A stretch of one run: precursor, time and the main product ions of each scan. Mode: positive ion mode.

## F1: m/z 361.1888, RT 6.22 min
ions <- data.frame(productMz = c(115.0725, 121.1021, 133.0987, 175.1127, 201.1831, 202.1843, 208.0959, 239.1309, 239.1545, 253.1377, 256.0428, 257.1434, 275.1539, 277.2491, 297.2021, 298.1693, 301.1422, 304.1931, 314.1432, 318.2226, 321.1797, 327.2630, 327.6555, 341.2605, 342.2557, 359.1417),
  int = c(65, 51, 43, 44, 42, 58, 56, 68, 53, 47, 58, 42, 100, 46, 38, 22, 41, 70, 60, 48, 44, 29, 93, 47, 44, 48))

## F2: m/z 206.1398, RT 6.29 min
ions <- data.frame(productMz = c(76.0733, 102.0616, 123.1190, 148.0780),
  int = c(63, 16, 73, 100))

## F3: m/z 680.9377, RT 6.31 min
ions <- data.frame(productMz = c(101.0686, 121.0654, 133.0849, 177.1118, 196.0908, 221.1346, 228.1676, 248.2141, 275.1619, 283.1492, 284.1251, 285.1649, 291.2384, 318.2350, 331.2030, 345.2307, 364.0679, 398.9657, 399.0864, 451.2251, 558.2560, 582.6754, 623.1802, 660.3877, 670.4379, 672.4073, 678.4561, 678.8033),
  int = c(39, 44, 98, 90, 41, 47, 37, 31, 31, 49, 33, 44, 67, 35, 38, 32, 33, 32, 38, 33, 31, 32, 43, 41, 57, 41, 100, 45))

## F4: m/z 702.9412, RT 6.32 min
ions <- data.frame(productMz = c(132.0746, 133.0843, 175.0968, 183.1040, 221.1365, 231.0622, 293.2430, 378.9656, 399.1964, 401.2020, 407.3637, 410.2153, 460.8187, 469.3482, 517.2796, 548.3199, 573.3107, 591.7217, 596.3781, 650.0742, 657.3513, 663.3141, 685.2671, 686.9622, 692.9482, 696.4342, 700.3805, 702.9365),
  int = c(39, 56, 61, 63, 61, 45, 36, 39, 44, 39, 40, 41, 58, 40, 42, 37, 50, 38, 38, 40, 48, 38, 38, 49, 39, 42, 42, 100))

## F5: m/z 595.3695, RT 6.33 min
ions <- data.frame(productMz = c(89.0588, 133.0837, 175.1362, 191.1051, 231.0924, 235.1245, 243.1576, 247.1995, 277.1733, 278.6904, 309.2029, 325.2512, 361.2108, 365.1432, 379.2782, 407.2151, 455.2572, 471.0738, 530.8525, 532.3251, 532.4791, 537.1516, 584.3743, 584.8727, 585.8884, 592.8796, 593.3683, 595.3616),
  int = c(12, 10, 10, 11, 11, 8, 11, 11, 10, 10, 11, 12, 9, 9, 11, 10, 10, 13, 9, 10, 9, 8, 16, 9, 13, 20, 15, 100))

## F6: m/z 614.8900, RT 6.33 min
ions <- data.frame(productMz = c(133.0868, 134.0938, 171.1118, 173.0797, 178.1128, 225.0214, 248.1998, 255.1570, 259.8283, 305.1550, 319.2224, 320.2274, 349.1646, 357.1425, 367.2043, 383.2080, 385.2462, 430.2235, 460.1703, 494.3001, 496.2598, 544.7161, 552.3472, 595.3733, 606.3918, 612.3979, 612.9028, 614.8965),
  int = c(46, 28, 25, 25, 27, 27, 36, 25, 26, 24, 83, 32, 24, 25, 33, 42, 27, 42, 24, 56, 36, 27, 27, 24, 40, 27, 33, 100))

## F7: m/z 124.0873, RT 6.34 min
ions <- data.frame(productMz = c(113.9639, 124.0886),
  int = c(15, 100))

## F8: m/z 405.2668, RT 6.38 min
ions <- data.frame(productMz = c(97.0660, 102.9837, 115.0736, 120.9964, 127.0187, 129.0388, 129.0836, 131.0192, 147.0478, 167.0594, 183.0479, 190.9594, 198.0243, 219.0657, 221.0743, 229.0753, 233.8824, 270.8644, 306.0899, 347.2214, 350.8765, 362.9231, 369.2375, 385.3623, 387.2581, 388.2573, 392.2459, 405.2688),
  int = c(30, 10, 9, 30, 8, 22, 13, 10, 8, 9, 23, 9, 8, 8, 11, 10, 12, 9, 12, 11, 9, 9, 22, 9, 100, 40, 9, 67))

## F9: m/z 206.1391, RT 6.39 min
ions <- data.frame(productMz = c(139.0146, 172.6175, 196.3145, 206.1380),
  int = c(14, 3, 4, 100))

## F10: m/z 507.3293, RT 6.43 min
ions <- data.frame(productMz = c(125.0948, 149.0960, 190.0233, 194.0215, 204.0238, 231.0666, 242.0434, 286.1043, 293.0609, 324.3298, 347.0604, 361.2120, 371.1820, 429.3890, 441.1158, 444.1506, 458.8818, 462.1797, 463.1798, 465.2567, 467.1486, 473.2000, 487.1829, 504.3088, 504.4564, 504.7981, 505.2866, 507.3307),
  int = c(3, 4, 3, 2, 3, 5, 3, 4, 4, 4, 2, 3, 3, 4, 2, 5, 4, 4, 2, 3, 3, 3, 3, 2, 4, 5, 3, 100))

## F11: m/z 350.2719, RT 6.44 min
ions <- data.frame(productMz = c(93.0049, 119.0127, 121.0147, 137.0247, 147.0091, 165.0198, 168.7990, 183.0346, 235.0274, 241.2179, 243.2144, 277.2094, 305.2157, 306.2634, 307.2054, 307.8860, 311.2094, 315.1034, 331.7144, 332.3098, 344.2064, 346.8899),
  int = c(19, 14, 15, 19, 19, 68, 14, 29, 10, 47, 18, 13, 100, 17, 11, 21, 16, 15, 22, 7, 10, 8))

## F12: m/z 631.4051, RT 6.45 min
ions <- data.frame(productMz = c(87.0447, 163.0715, 202.9995, 220.9310, 242.0005, 255.1694, 263.1987, 291.2258, 292.2364, 312.1616, 319.1818, 327.1937, 327.2688, 328.1953, 329.1903, 335.1820, 338.1003, 345.2314, 352.2471, 407.2283, 460.3865, 473.2865, 487.1113, 505.3243, 553.5867, 573.2110, 617.3951, 628.4194),
  int = c(31, 23, 24, 21, 27, 17, 29, 32, 23, 19, 20, 100, 26, 37, 21, 25, 19, 24, 21, 20, 18, 17, 26, 26, 18, 29, 24, 23))

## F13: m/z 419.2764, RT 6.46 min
ions <- data.frame(productMz = c(139.0810, 182.9900, 184.0790, 189.0594, 208.9759, 210.0926, 249.0271, 250.8518, 266.9890, 269.2047, 342.2680, 343.1373, 343.9954, 347.2275, 354.2113, 376.2562, 379.1288, 419.2738),
  int = c(15, 19, 13, 15, 20, 10, 16, 10, 15, 11, 12, 8, 10, 5, 8, 11, 13, 100))

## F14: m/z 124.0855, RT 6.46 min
ions <- data.frame(productMz = c(122.9625, 123.0975, 124.0884, 124.1139, 124.1338),
  int = c(15, 18, 100, 2, 16))

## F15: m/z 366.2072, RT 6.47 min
ions <- data.frame(productMz = c(91.0513, 125.9981, 128.9939, 129.0069, 195.9902, 198.9609, 308.2580, 313.1796, 314.1806, 327.1991, 347.2274, 348.2261, 364.3868, 366.2110),
  int = c(10, 7, 8, 7, 7, 7, 5, 100, 29, 6, 21, 6, 6, 69))

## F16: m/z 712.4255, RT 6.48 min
ions <- data.frame(productMz = c(312.1709, 313.1773, 322.2340, 366.2105, 367.2092, 369.2062, 370.2097, 371.2047, 383.2329, 611.5417),
  int = c(15, 15, 4, 16, 7, 100, 14, 6, 4, 4))

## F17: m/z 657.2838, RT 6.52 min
ions <- data.frame(productMz = c(268.0428, 286.0543, 454.2408, 455.2473, 456.2436),
  int = c(11, 45, 100, 26, 6))

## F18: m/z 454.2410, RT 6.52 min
ions <- data.frame(productMz = c(103.0521, 157.0878, 185.0821, 209.1234, 212.0159, 251.0340, 265.2596, 268.0489, 269.0340, 270.0444, 271.1618, 286.0550, 287.0511, 288.0487, 289.0332, 309.2143, 323.7489, 351.1562, 369.1646, 384.1685, 392.1933, 419.2362, 423.1644, 426.1873, 430.1901, 445.3073, 452.2907, 454.2402),
  int = c(5, 6, 10, 6, 25, 10, 7, 10, 5, 8, 4, 69, 7, 10, 5, 10, 7, 9, 4, 5, 10, 5, 6, 5, 9, 8, 7, 100))

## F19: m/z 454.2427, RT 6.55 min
ions <- data.frame(productMz = c(80.9488, 87.0883, 89.0586, 141.0176, 163.1502, 171.1062, 173.0014, 177.0843, 179.0783, 180.9762, 212.0185, 214.0392, 243.0867, 253.1583, 264.0605, 266.0514, 268.0446, 269.0472, 286.0476, 286.0742, 287.0541, 312.1957, 334.1497, 420.1556, 445.3080, 452.1943, 452.3678, 454.2451),
  int = c(20, 20, 15, 12, 19, 12, 20, 23, 22, 23, 14, 13, 14, 14, 22, 29, 45, 25, 40, 23, 13, 16, 14, 13, 23, 20, 13, 100))

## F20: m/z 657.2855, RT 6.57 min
ions <- data.frame(productMz = c(151.1508, 184.0732, 189.0147, 212.0263, 232.0596, 256.0495, 268.0378, 270.0580, 285.8611, 286.0558, 287.0540, 288.0568, 348.1227, 361.2739, 399.2749, 401.0909, 403.1939, 441.0725, 454.1491, 454.2420, 455.2444, 456.2586, 469.0686, 487.0823, 489.1665, 498.2957, 655.2653, 655.5125),
  int = c(19, 16, 17, 25, 15, 25, 18, 15, 17, 30, 32, 15, 18, 15, 23, 16, 14, 28, 15, 100, 46, 16, 41, 27, 16, 19, 98, 18))

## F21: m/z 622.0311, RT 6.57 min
ions <- data.frame(productMz = c(167.9975, 190.1236, 202.0825, 232.9190, 247.9263, 267.9374, 268.9829, 270.9830, 285.1736, 291.9291, 321.2415, 322.2446, 331.9660, 332.9335, 334.9601, 337.2070, 351.9645, 379.7652, 413.9657, 537.2384, 539.9990, 541.0174, 559.3657, 575.8087, 577.2635, 619.4128, 619.4639, 622.0335),
  int = c(6, 8, 4, 6, 6, 7, 4, 5, 6, 5, 87, 27, 8, 4, 6, 8, 4, 5, 4, 5, 7, 4, 5, 6, 7, 5, 7, 100))

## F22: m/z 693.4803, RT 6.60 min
ions <- data.frame(productMz = c(88.0470, 263.2015, 265.0121, 270.2411, 271.0114, 283.1818, 315.1716, 323.2301, 337.1876, 337.2529, 348.0589, 349.8250, 360.8924, 367.2245, 367.2618, 368.1769, 376.3210, 391.1104, 393.2275, 399.2237, 402.0059, 402.2378, 482.2097, 522.2359, 608.2346, 628.3864, 691.3873, 693.4823),
  int = c(17, 12, 21, 17, 19, 17, 14, 13, 15, 23, 19, 11, 15, 19, 21, 21, 13, 13, 17, 62, 15, 17, 16, 17, 16, 14, 12, 100))

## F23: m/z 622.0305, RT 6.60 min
ions <- data.frame(productMz = c(117.0923, 189.0173, 198.9964, 202.1153, 212.9620, 256.1148, 263.1563, 265.9417, 269.9355, 274.9295, 282.8566, 317.2264, 321.2386, 322.2555, 323.2170, 323.2337, 324.2438, 326.9565, 332.9338, 342.2147, 377.8409, 414.0121, 456.9652, 482.7389, 493.9996, 540.0336, 558.0211, 622.0334),
  int = c(5, 4, 4, 6, 5, 6, 4, 7, 11, 5, 4, 5, 17, 7, 6, 7, 5, 4, 4, 5, 4, 5, 4, 4, 6, 6, 5, 100))

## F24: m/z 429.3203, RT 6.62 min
ions <- data.frame(productMz = c(120.9901, 129.1006, 133.0322, 148.0660, 177.0893, 201.0394, 207.1054, 233.1532, 239.1261, 250.0945, 252.1185, 294.1723, 307.2350, 308.1952, 309.2702, 355.1317, 367.2866, 371.1605, 372.1649, 389.2500, 391.3536, 405.2663, 411.2601, 413.3064, 426.2483, 427.2209, 429.3212),
  int = c(4, 2, 2, 3, 4, 2, 3, 3, 5, 3, 3, 3, 4, 2, 2, 3, 3, 3, 1, 3, 4, 3, 4, 3, 3, 8, 100))

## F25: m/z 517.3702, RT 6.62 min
ions <- data.frame(productMz = c(156.0753, 169.0303, 191.1483, 197.1968, 200.0953, 201.9994, 213.0168, 269.1865, 347.2464, 379.8370, 383.2137, 402.0341, 412.1495, 435.0456, 440.1616, 457.1384, 471.0867, 481.1931, 488.1386, 514.4186, 517.3701),
  int = c(5, 2, 6, 1, 7, 5, 8, 6, 5, 2, 6, 7, 9, 6, 5, 2, 1, 7, 5, 4, 100))

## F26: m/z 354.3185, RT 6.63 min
ions <- data.frame(productMz = c(128.1009, 147.0851, 151.1536, 210.1157, 218.0322, 247.9217, 265.8666, 287.8155, 294.1582, 295.0105, 296.1700, 313.2884, 313.3309, 315.2820, 319.2356, 327.9343, 331.2982, 331.3377, 336.2501, 344.0247, 351.1877, 352.2917, 354.3217),
  int = c(29, 15, 16, 25, 17, 24, 15, 21, 14, 11, 16, 17, 4, 21, 20, 19, 73, 23, 19, 17, 12, 20, 100))

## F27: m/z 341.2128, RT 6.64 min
ions <- data.frame(productMz = c(84.0861, 133.0941, 264.2044, 271.2253, 275.2756, 284.2559, 299.2122, 301.1426, 313.2225, 339.3382, 341.2140),
  int = c(13, 15, 12, 16, 9, 11, 14, 8, 12, 13, 100))

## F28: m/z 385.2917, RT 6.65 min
ions <- data.frame(productMz = c(87.0566, 125.0965, 143.0138, 199.1421, 200.0660, 265.2138, 283.0334, 283.1721, 301.0331, 305.2525, 311.1600, 321.1424, 321.2719, 324.3351, 342.8665, 361.1762, 361.2823, 362.2417, 369.2668, 383.3314, 385.2948),
  int = c(16, 15, 14, 7, 12, 3, 10, 6, 7, 11, 11, 9, 9, 11, 10, 13, 11, 24, 5, 11, 100))

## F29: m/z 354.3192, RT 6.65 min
ions <- data.frame(productMz = c(103.0747, 111.1227, 118.0733, 165.1548, 179.1821, 186.9951, 226.2089, 253.2394, 261.2252, 296.2919, 300.0507, 313.2880, 314.2860, 315.2870, 324.2654, 331.3091, 332.2085, 332.3185, 350.0865, 352.3558, 354.3201),
  int = c(11, 13, 12, 12, 13, 15, 11, 11, 6, 14, 8, 27, 10, 17, 17, 38, 8, 18, 5, 5, 100))

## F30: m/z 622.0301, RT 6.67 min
ions <- data.frame(productMz = c(149.0082, 190.9900, 195.0643, 204.0241, 207.0163, 249.9286, 267.9323, 269.9376, 280.1998, 298.0676, 310.7461, 323.2287, 323.2471, 346.9644, 417.2533, 456.9883, 477.9784, 499.3476, 523.4779, 536.2388, 540.0010, 573.3708, 576.4412, 584.2864, 619.3069, 619.4318, 620.3100, 622.0305),
  int = c(6, 9, 7, 6, 8, 10, 9, 14, 8, 10, 8, 8, 6, 6, 7, 6, 15, 9, 9, 9, 7, 12, 8, 6, 22, 12, 21, 100))

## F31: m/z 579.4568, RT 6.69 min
ions <- data.frame(productMz = c(120.9959, 209.1224, 224.9843, 259.2350, 311.0803, 318.2440, 319.2195, 321.1403, 321.2370, 322.2380, 323.2503, 357.2532, 364.2587, 370.1739, 372.1536, 409.2159, 470.1877, 525.3990, 576.3155),
  int = c(5, 4, 5, 8, 5, 5, 22, 4, 100, 16, 9, 5, 4, 5, 5, 4, 5, 5, 5))

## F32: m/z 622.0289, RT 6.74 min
ions <- data.frame(productMz = c(186.9629, 206.1237, 206.9680, 289.9407, 290.9284, 302.2091, 302.2439, 303.2553, 305.2451, 327.0787, 331.0577, 331.9550, 343.1931, 343.9804, 344.1960, 393.9680, 475.1824, 619.4286, 620.4405, 622.0319),
  int = c(4, 5, 4, 6, 4, 4, 17, 5, 4, 4, 4, 8, 100, 5, 6, 5, 6, 9, 6, 88))

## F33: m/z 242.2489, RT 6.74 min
ions <- data.frame(productMz = c(85.1027, 97.1019, 110.1042, 181.1948, 205.1929, 206.1983, 208.9893, 223.1962, 242.2492),
  int = c(19, 12, 14, 7, 12, 9, 12, 9, 100))

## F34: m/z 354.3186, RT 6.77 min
ions <- data.frame(productMz = c(99.0589, 109.1004, 131.0867, 157.0440, 167.0717, 177.1358, 177.1654, 178.0993, 211.1902, 244.1696, 246.2309, 295.1838, 297.1685, 310.2912, 311.2755, 313.2469, 313.2900, 314.2938, 315.1010, 315.2603, 331.2112, 331.3061, 332.0515, 337.2735, 337.3006, 350.2140, 354.3134),
  int = c(18, 7, 11, 8, 20, 17, 16, 15, 15, 4, 16, 11, 14, 14, 11, 13, 37, 9, 14, 7, 11, 69, 5, 12, 11, 14, 100))

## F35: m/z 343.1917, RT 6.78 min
ions <- data.frame(productMz = c(85.0376, 100.0802, 155.1308, 161.0838, 203.1447, 282.2008, 334.7615, 341.1740, 341.2459),
  int = c(66, 84, 80, 60, 49, 55, 42, 100, 37))

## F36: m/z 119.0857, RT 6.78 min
ions <- data.frame(productMz = c(91.0535, 119.0863),
  int = c(41, 100))

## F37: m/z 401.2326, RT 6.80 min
ions <- data.frame(productMz = c(101.0685, 168.0019, 242.0005, 264.2735, 288.0111, 292.9279, 294.3331, 297.9812, 301.1604, 307.0472, 311.1776, 311.2932, 329.1713, 330.1790, 336.3265, 354.1923, 355.1832, 359.1063, 383.3267, 384.3192, 398.8443, 399.2149, 399.3097, 401.2360),
  int = c(4, 3, 4, 3, 2, 3, 2, 4, 3, 1, 3, 3, 5, 3, 5, 3, 3, 3, 4, 5, 5, 6, 3, 100))

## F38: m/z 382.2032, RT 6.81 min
ions <- data.frame(productMz = c(127.0855, 135.1161, 137.1348, 196.0331, 197.1338, 198.0450, 211.0404, 234.1188, 283.2844, 295.1841, 300.2929, 322.2340, 335.1789, 358.1886, 362.2334, 380.3191, 382.2013),
  int = c(9, 8, 7, 7, 8, 13, 11, 6, 6, 9, 7, 9, 7, 16, 10, 10, 100))

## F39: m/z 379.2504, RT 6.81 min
ions <- data.frame(productMz = c(103.0205, 119.0181, 120.0111, 123.1146, 174.0277, 175.0403, 177.0418, 192.0381, 193.0478, 228.1551, 235.1945, 245.9493, 263.0792, 280.0578, 292.1953, 302.2545, 307.1878, 308.1591, 345.2361, 357.3096, 358.1835, 360.2059, 361.2367, 377.2479, 379.2517),
  int = c(24, 31, 21, 24, 24, 100, 37, 21, 99, 32, 23, 25, 21, 15, 6, 21, 40, 24, 33, 24, 21, 22, 38, 36, 33))

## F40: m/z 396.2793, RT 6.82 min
ions <- data.frame(productMz = c(173.9659, 175.0097, 175.0342, 195.1234, 196.1301, 207.1720, 231.0748, 287.1360, 288.1485, 289.1861, 296.1830, 307.1871, 308.2033, 317.2065, 320.2156, 340.2492, 353.8130, 355.2608, 361.2435, 377.2439, 378.2518, 379.3102, 381.2877, 385.3175),
  int = c(26, 44, 29, 46, 51, 30, 25, 33, 31, 17, 39, 21, 23, 30, 11, 7, 18, 24, 100, 18, 8, 26, 14, 47))

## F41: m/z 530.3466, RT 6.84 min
ions <- data.frame(productMz = c(109.0663, 133.1001, 137.1323, 140.0704, 154.1095, 161.1299, 166.0870, 189.1080, 228.1280, 270.8646, 283.1532, 315.1863, 327.8797, 328.2076, 329.2045, 337.2018, 359.2060, 399.2070, 399.2467, 400.2205, 415.1910, 428.7499, 485.2947, 488.2101, 494.2774, 515.2538, 527.3006, 527.3962),
  int = c(54, 49, 48, 32, 36, 40, 56, 58, 53, 36, 60, 48, 26, 63, 43, 100, 26, 50, 60, 42, 38, 61, 36, 42, 44, 31, 45, 32))

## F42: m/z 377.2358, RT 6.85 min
ions <- data.frame(productMz = c(102.9831, 113.1307, 119.0146, 120.9947, 121.9981, 122.9874, 139.0050, 140.0088, 141.0030, 159.1075, 167.1868, 168.1856, 169.1948, 191.0361, 191.0833, 192.0408, 209.0475, 211.0228, 217.2020, 287.1630, 289.6842, 303.9535, 307.1913, 308.1904, 335.2500, 345.7466, 375.3007),
  int = c(7, 4, 94, 50, 11, 7, 48, 6, 5, 4, 8, 5, 11, 100, 6, 6, 26, 5, 5, 4, 5, 5, 33, 6, 6, 7, 5))

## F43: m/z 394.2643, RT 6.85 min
ions <- data.frame(productMz = c(111.1109, 119.0170, 120.9963, 121.0181, 121.9925, 139.0044, 184.0754, 191.0158, 191.0404, 196.9642, 204.9392, 209.0461, 224.1972, 225.1112, 247.1787, 275.1900, 289.2204, 290.1940, 307.1990, 308.1920, 321.1664, 363.2166, 373.2398, 375.2846, 377.2422, 378.2355, 389.1183),
  int = c(14, 100, 72, 9, 13, 26, 14, 12, 30, 6, 9, 33, 10, 4, 8, 10, 7, 7, 40, 24, 6, 8, 9, 10, 10, 10, 14))

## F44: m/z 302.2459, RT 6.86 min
ions <- data.frame(productMz = c(87.0426, 99.1185, 115.0367, 119.0824, 123.1136, 149.1378, 177.1301, 204.9403, 229.1966, 233.0796, 240.1265, 257.2369, 263.2063, 280.8677, 300.1998, 302.2451),
  int = c(11, 20, 13, 13, 12, 18, 10, 13, 19, 9, 10, 3, 12, 9, 11, 100))

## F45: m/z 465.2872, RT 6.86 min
ions <- data.frame(productMz = c(80.9464, 133.0925, 193.0160, 195.1272, 211.0248, 218.1331, 223.0641, 224.0578, 224.0694, 235.1496, 257.0063, 265.1021, 267.0013, 281.0582, 281.2153, 283.0297, 283.1677, 295.0313, 297.0884, 299.0655, 349.2718, 371.1083, 379.2090, 380.2252, 404.2565, 425.1451, 445.1422, 462.4911),
  int = c(35, 28, 84, 28, 49, 30, 100, 52, 67, 43, 34, 31, 37, 40, 36, 31, 31, 38, 63, 47, 29, 32, 46, 47, 27, 45, 39, 43))

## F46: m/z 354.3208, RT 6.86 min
ions <- data.frame(productMz = c(103.0401, 111.1332, 131.0890, 133.0917, 169.1081, 201.1674, 209.1146, 223.9676, 246.2229, 253.2013, 263.2402, 280.2300, 303.2787, 313.2826, 314.2972, 331.3006, 332.3075, 336.2381, 336.3039, 337.2664, 354.3195),
  int = c(17, 22, 19, 20, 22, 14, 14, 21, 22, 16, 18, 4, 20, 22, 15, 100, 18, 18, 21, 9, 80))

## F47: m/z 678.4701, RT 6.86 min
ions <- data.frame(productMz = c(161.0948, 256.7959, 273.1536, 325.1570, 331.2156, 333.2710, 365.1989, 370.2525, 377.2453, 391.2406, 395.2383, 396.2516, 399.2161, 399.2718, 400.2212, 401.2171, 401.2389, 405.2962, 420.2227, 435.1945, 461.2761, 539.0947, 547.3549, 601.4345, 613.0543, 638.2982, 639.4952, 675.5096),
  int = c(14, 6, 4, 10, 9, 9, 8, 9, 4, 8, 6, 12, 100, 6, 25, 6, 6, 7, 4, 7, 9, 11, 7, 4, 6, 5, 6, 7))

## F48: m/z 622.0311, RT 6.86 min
ions <- data.frame(productMz = c(162.9641, 207.0939, 240.0800, 267.9308, 269.9478, 302.2659, 333.9524, 337.1191, 339.2826, 361.2264, 367.2320, 393.9624, 399.2140, 413.2700, 413.9664, 437.1943, 452.1604, 477.9895, 495.8965, 505.3304, 529.0159, 553.0720, 558.0265, 606.3998, 619.4313, 620.3125, 620.4447, 622.0307),
  int = c(5, 7, 7, 6, 6, 7, 5, 7, 7, 6, 7, 6, 5, 6, 6, 5, 6, 7, 8, 5, 6, 5, 7, 6, 13, 6, 12, 100))

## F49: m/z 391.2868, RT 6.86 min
ions <- data.frame(productMz = c(83.0886, 84.0887, 85.1045, 105.0002, 119.0173, 120.9962, 133.0663, 146.0181, 149.0264, 167.1831, 169.1928, 177.0838, 185.0509, 191.0371, 208.1084, 223.0675, 229.9269, 278.9467, 281.1343, 289.1782, 291.1948, 307.1954, 322.1944, 332.9904, 371.1274, 373.2718, 389.3095, 391.2868),
  int = c(41, 17, 58, 63, 34, 100, 20, 26, 38, 20, 17, 31, 18, 23, 19, 19, 28, 17, 19, 18, 26, 35, 18, 17, 33, 49, 29, 48))

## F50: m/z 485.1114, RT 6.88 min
ions <- data.frame(productMz = c(102.0528, 137.0909, 163.0811, 165.0866, 173.1272, 195.1010, 228.0419, 228.1275, 229.1234, 230.9474, 257.2453, 299.0930, 312.1715, 317.2372, 318.0238, 327.6523, 369.2476, 372.7238, 387.1852, 439.2078, 443.1081, 455.3206, 465.4005, 466.3840, 478.1764, 482.3349, 483.3942, 485.1158),
  int = c(4, 5, 6, 4, 4, 5, 5, 3, 6, 4, 5, 3, 3, 5, 4, 5, 4, 4, 4, 4, 4, 5, 4, 6, 5, 4, 3, 100))

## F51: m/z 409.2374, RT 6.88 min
ions <- data.frame(productMz = c(95.0878, 168.9768, 177.1122, 179.9579, 184.0762, 185.0725, 225.1343, 234.1846, 251.0427, 257.2092, 264.2691, 267.1631, 267.1866, 284.1243, 312.1755, 313.1735, 347.2976, 353.3197, 366.1903, 367.2502, 369.1833, 370.1557, 392.1815, 399.8456, 406.2269, 407.2706, 407.3494, 409.2388),
  int = c(6, 5, 7, 5, 22, 6, 7, 8, 6, 7, 7, 6, 4, 9, 25, 17, 13, 7, 5, 7, 4, 4, 6, 7, 4, 10, 4, 100))

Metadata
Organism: Homo sapiens
Mass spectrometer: maXis
Study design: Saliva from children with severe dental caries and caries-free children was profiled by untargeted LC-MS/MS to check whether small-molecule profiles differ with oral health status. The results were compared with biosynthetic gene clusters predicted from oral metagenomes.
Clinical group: healthy, caries free
Material: saliva
Method: C18 reverse phase, ESI positive, maXis
Dentition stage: Mixed
Extract: methanol-water (4:1)
Data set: Children Saliva
Keywords: Saliva Childhood Caries Health
Accession: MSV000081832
